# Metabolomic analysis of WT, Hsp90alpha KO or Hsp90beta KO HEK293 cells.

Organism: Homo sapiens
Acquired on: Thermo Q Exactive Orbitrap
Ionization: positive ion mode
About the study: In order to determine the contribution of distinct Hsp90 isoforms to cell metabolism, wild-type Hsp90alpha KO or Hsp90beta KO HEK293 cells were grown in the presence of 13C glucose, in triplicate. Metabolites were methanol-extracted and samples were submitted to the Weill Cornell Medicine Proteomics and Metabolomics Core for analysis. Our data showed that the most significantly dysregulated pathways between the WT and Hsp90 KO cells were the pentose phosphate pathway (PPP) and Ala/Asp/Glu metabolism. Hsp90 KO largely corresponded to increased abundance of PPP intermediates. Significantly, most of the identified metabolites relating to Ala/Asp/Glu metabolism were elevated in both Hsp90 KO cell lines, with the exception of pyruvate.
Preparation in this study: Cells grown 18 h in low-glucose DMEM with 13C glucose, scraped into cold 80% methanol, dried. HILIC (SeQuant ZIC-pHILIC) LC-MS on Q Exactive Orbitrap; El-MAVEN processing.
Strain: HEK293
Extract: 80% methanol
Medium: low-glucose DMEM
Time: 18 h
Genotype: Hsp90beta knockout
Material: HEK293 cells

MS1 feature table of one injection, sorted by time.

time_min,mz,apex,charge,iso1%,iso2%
2.08,474.289,3.0e4,-,-,-
2.08,496.805,2.8e4,-,-,-
2.10,186.112,3.5e4,-,-,-
2.10,434.339,3.0e4,-,-,-
2.10,736.432,2.5e4,-,-,-
2.12,179.128,2.5e5,1,9,-
2.12,476.306,1.2e5,1,30,-
2.12,196.154,1.2e5,-,-,-
2.12,520.332,1.0e5,1,28,-
2.12,604.353,7.0e4,1,30,-
2.12,516.301,5.5e4,-,-,-
2.12,312.206,2.3e4,-,-,-
2.14,560.327,7.1e4,1,26,-
2.17,432.280,1.2e5,1,21,-
2.17,172.133,2.3e4,-,-,-
2.19,152.107,8.3e4,-,-,-
2.19,472.275,4.0e4,-,-,-
2.19,246.152,2.6e4,-,-,-
2.21,388.254,1.2e5,1,18,-
2.21,230.248,5.9e4,-,-,-
2.21,456.280,4.1e4,1,31,-
2.23,308.206,9.4e4,1,15,-
2.25,344.228,8.6e4,1,17,-
2.25,291.180,3.4e4,-,-,-
2.28,412.254,1.7e5,1,21,-
2.32,338.217,1.3e5,1,17,-
2.34,300.201,6.5e4,-,-,-
2.34,283.175,2.6e4,-,-,-
2.43,307.175,6.5e4,1,18,-
2.43,398.238,3.2e4,-,-,-
2.43,173.080,2.8e4,-,-,-
2.48,239.149,5.3e4,-,-,-
2.50,256.175,4.3e4,-,-,-
2.52,192.159,2.2e5,1,11,-
2.52,354.212,1.3e5,1,15,-
2.52,272.131,3.5e4,-,-,-
2.61,155.118,7.3e4,-,-,-
2.61,144.048,6.2e4,-,-,-
2.63,195.123,1.1e5,-,-,-
2.63,198.862,4.1e4,-,-,-
